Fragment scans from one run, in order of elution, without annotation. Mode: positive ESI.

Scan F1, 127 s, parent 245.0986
{98.9667, 66}
{110.0592, 52}
{158.0799, 68}
{158.1051, 13}
{158.1268, 6}
{160.0968, 81}
{160.1573, 7}
{230.2836, 11}
{245.0975, 100}

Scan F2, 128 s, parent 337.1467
{164.9290, 87}
{177.9315, 87}
{182.1963, 13}
{182.2152, 8}
{232.1079, 100}
{232.1559, 12}
{232.1929, 10}
{236.9353, 67}
{292.2542, 10}

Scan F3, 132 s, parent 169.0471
{67.9342, 100}
{67.9537, 13}
{70.0645, 66}
{108.0790, 12}
{112.0754, 99}
{120.0671, 73}
{152.0786, 13}

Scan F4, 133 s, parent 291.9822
{83.0136, 26}
{84.0404, 5}
{86.0966, 35}
{97.0272, 22}
{99.0934, 10}
{128.1057, 23}
{155.8103, 10}
{158.0790, 10}
{170.0799, 12}
{176.0663, 100}
{177.0633, 16}
{183.0801, 7}
{212.1296, 30}
{216.1214, 13}
{230.1351, 31}
{250.0923, 12}
{258.1321, 32}
{276.1396, 8}

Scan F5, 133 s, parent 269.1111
{137.0468, 100}
{137.0792, 12}
{137.1077, 4}
{140.0705, 25}
{140.0919, 3}
{154.0473, 86}
{158.0791, 43}
{168.0422, 26}
{168.0657, 4}
{251.0889, 11}

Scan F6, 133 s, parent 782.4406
{80.9481, 35}
{140.9043, 25}
{258.8164, 24}
{434.6889, 17}
{437.0380, 20}
{490.6508, 20}
{492.6610, 18}
{548.6006, 48}
{550.6053, 30}
{551.4020, 21}
{606.5609, 28}
{608.5740, 100}
{610.5663, 21}
{664.5231, 15}
{666.5237, 63}
{668.5137, 32}
{669.3118, 18}
{724.4776, 34}

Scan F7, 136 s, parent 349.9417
{138.9054, 17}
{176.0648, 100}
{177.0654, 36}
{185.7915, 10}

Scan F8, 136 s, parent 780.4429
{140.9051, 37}
{202.8515, 72}
{316.7747, 50}
{372.7288, 29}
{376.7247, 79}
{430.6898, 37}
{434.6933, 22}
{476.7017, 61}
{489.6719, 23}
{490.6528, 27}
{546.6079, 91}
{548.6111, 100}
{551.5310, 24}
{584.9960, 25}
{606.5764, 41}
{608.5651, 33}
{664.5271, 58}
{722.4809, 21}

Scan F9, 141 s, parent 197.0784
{80.9476, 100}
{80.9897, 4}
{81.9488, 45}
{82.9450, 32}
{82.9679, 8}
{91.0329, 11}
{138.0636, 39}
{138.0874, 5}
{139.0410, 26}
{182.0920, 22}
{182.1516, 28}
{182.2048, 2}

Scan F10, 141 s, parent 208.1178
{80.9470, 13}
{82.9436, 19}
{85.0476, 17}
{88.0477, 14}
{104.0680, 3}
{108.0436, 29}
{150.0519, 7}
{166.0306, 7}
{167.0884, 13}
{172.1131, 18}
{192.1020, 100}
{192.2108, 5}
{192.2405, 3}
{193.1046, 8}

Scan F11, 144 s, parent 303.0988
{80.9470, 33}
{84.8949, 17}
{115.0186, 17}
{156.1024, 22}
{238.1011, 21}
{303.0981, 100}

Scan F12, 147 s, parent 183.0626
{70.9404, 27}
{97.9684, 100}
{98.0549, 17}
{98.9596, 68}
{98.9710, 57}
{99.9694, 30}
{102.9319, 19}
{113.9640, 4}
{130.8394, 3}
{152.1317, 5}
{153.9117, 11}

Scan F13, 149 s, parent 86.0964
{81.9381, 100}

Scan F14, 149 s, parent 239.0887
{84.0431, 69}
{191.0122, 17}
{193.1290, 46}
{203.0842, 100}
{203.1207, 12}
{208.2064, 8}

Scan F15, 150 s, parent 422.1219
{80.9484, 100}
{80.9772, 10}
{97.8612, 19}
{129.0632, 23}
{165.1906, 11}

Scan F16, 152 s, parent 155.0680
{68.9337, 61}
{72.0808, 43}
{72.1024, 10}
{74.9312, 100}
{74.9541, 11}
{74.9814, 6}
{79.9547, 38}
{80.0252, 13}

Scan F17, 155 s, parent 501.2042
{72.0430, 16}
{134.0813, 40}
{158.0770, 9}
{189.8114, 2}
{200.8545, 5}
{205.1171, 42}
{205.2152, 2}
{206.1189, 20}
{218.9186, 4}
{244.9057, 2}
{258.8183, 10}
{276.0156, 14}
{286.8250, 19}
{286.8581, 4}
{288.9134, 7}
{446.0075, 16}
{467.2009, 10}
{501.2012, 100}

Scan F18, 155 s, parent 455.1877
{82.9453, 26}
{96.9825, 10}
{97.0031, 2}
{161.8548, 7}
{284.9659, 24}
{330.0242, 30}
{330.0571, 6}
{401.7620, 9}
{455.1889, 100}

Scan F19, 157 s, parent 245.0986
{69.0314, 52}
{69.0479, 12}
{69.0686, 36}
{81.0570, 100}
{81.0931, 6}
{102.0911, 65}
{141.1364, 5}
{142.0826, 69}
{166.9989, 96}
{181.0152, 29}
{245.0972, 94}

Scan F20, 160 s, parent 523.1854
{80.9494, 6}
{199.0685, 4}
{286.3463, 1}
{290.7972, 1}
{306.7094, 2}
{319.0710, 9}
{331.0746, 18}
{331.1438, 1}
{331.9480, 2}
{362.0650, 4}
{402.1082, 7}
{416.1295, 2}
{419.1725, 1}
{448.0962, 1}
{466.0074, 2}
{483.5211, 5}
{505.8958, 3}
{523.1844, 100}

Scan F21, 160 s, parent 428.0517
{82.9443, 25}
{113.0578, 27}
{136.0611, 34}
{174.0102, 61}
{220.9926, 33}
{232.0878, 26}
{257.0456, 29}
{261.1968, 69}
{299.0109, 57}
{300.9900, 43}
{301.0417, 100}
{302.0400, 40}
{320.2048, 22}
{325.0075, 19}
{333.7906, 34}
{350.0286, 33}
{367.0346, 47}
{428.0554, 80}

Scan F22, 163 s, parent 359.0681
{116.1444, 12}
{123.1170, 38}
{123.1654, 2}
{132.9862, 12}
{133.9889, 18}
{173.0171, 51}
{173.0783, 20}
{173.1176, 3}
{178.8915, 6}
{191.0294, 100}
{191.1851, 10}
{192.0328, 48}
{213.0053, 4}
{242.8483, 32}
{243.2262, 2}
{327.1670, 2}
{327.2362, 6}
{347.2540, 5}

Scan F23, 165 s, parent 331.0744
{71.0458, 1}
{124.9907, 1}
{125.1065, 5}
{167.2070, 1}
{223.9440, 1}
{248.8169, 3}
{248.8523, 1}
{266.9181, 1}
{299.6728, 2}
{327.2803, 1}
{331.0743, 100}

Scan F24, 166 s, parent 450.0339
{80.9467, 36}
{82.9439, 17}
{118.8640, 3}
{217.0482, 3}
{218.8633, 3}
{250.0836, 10}
{250.1109, 3}
{273.9383, 8}
{275.0385, 8}
{284.0900, 18}
{298.0513, 13}
{328.9916, 22}
{336.2738, 14}
{340.0474, 9}
{341.0481, 18}
{370.8474, 14}
{372.0184, 44}
{450.0335, 100}

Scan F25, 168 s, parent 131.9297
{69.0708, 22}
{80.0480, 9}
{86.0163, 21}
{86.0954, 36}
{90.9026, 100}
{92.8984, 9}
{102.0111, 7}
{109.8578, 2}

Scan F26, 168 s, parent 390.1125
{90.0430, 5}
{114.0516, 14}
{114.0807, 1}
{130.9932, 7}
{140.0732, 2}
{217.9162, 5}
{237.8897, 15}
{238.3030, 3}
{248.1230, 3}
{359.1346, 16}
{390.1139, 100}

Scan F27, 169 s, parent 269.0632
{75.9243, 4}
{80.9468, 56}
{86.0943, 75}
{97.0753, 73}
{99.9827, 5}
{157.9390, 6}
{190.8494, 100}
{211.9970, 49}
{254.1326, 27}
{255.7897, 18}

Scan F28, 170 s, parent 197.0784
{69.9335, 16}
{70.0649, 60}
{70.0896, 8}
{80.9480, 27}
{82.9452, 51}
{82.9837, 3}
{124.0736, 45}
{124.1077, 3}
{138.0637, 100}
{138.1303, 4}
{141.0535, 37}
{144.9058, 6}
{151.9065, 23}
{152.0619, 21}
{155.0823, 32}
{157.0446, 29}
{179.1179, 21}
{179.1582, 4}

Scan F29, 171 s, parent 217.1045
{84.0793, 100}
{84.1169, 5}
{97.0305, 35}
{118.9180, 43}
{118.9663, 3}
{130.0493, 49}
{138.9342, 58}
{138.9816, 2}
{157.0070, 55}
{157.0495, 4}
{173.0345, 49}
{200.9169, 27}
{200.9326, 8}

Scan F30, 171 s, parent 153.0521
{72.9365, 100}
{81.9492, 90}
{85.1199, 7}
{96.9358, 49}
{136.9366, 14}
{138.1120, 85}

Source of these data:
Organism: Homo sapiens
Acquired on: 6540 Q-TOF LC/MS
Study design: Human MAIT cells from healthy donors were stimulated for 16 h with cytokines (IL-12/IL-18), anti-CD3/CD28 antibodies or both, and compared with unstimulated cells. The study asks how TCR-dependent and TCR-independent stimulation change the intracellular metabolome.
Preparation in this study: Intracellular metabolites extracted with cold acetonitrile/water and methanol:ACN:water; HSS T3 C18 reversed-phase UPLC, Agilent 6540 Q-TOF, positive mode, data-dependent MS/MS.
Sample: treatment: anti-CD3/CD28 antibodies; time: 16 h; material: MAIT cells (CD161+ TCR Va7.2+), intracellular extract
Study: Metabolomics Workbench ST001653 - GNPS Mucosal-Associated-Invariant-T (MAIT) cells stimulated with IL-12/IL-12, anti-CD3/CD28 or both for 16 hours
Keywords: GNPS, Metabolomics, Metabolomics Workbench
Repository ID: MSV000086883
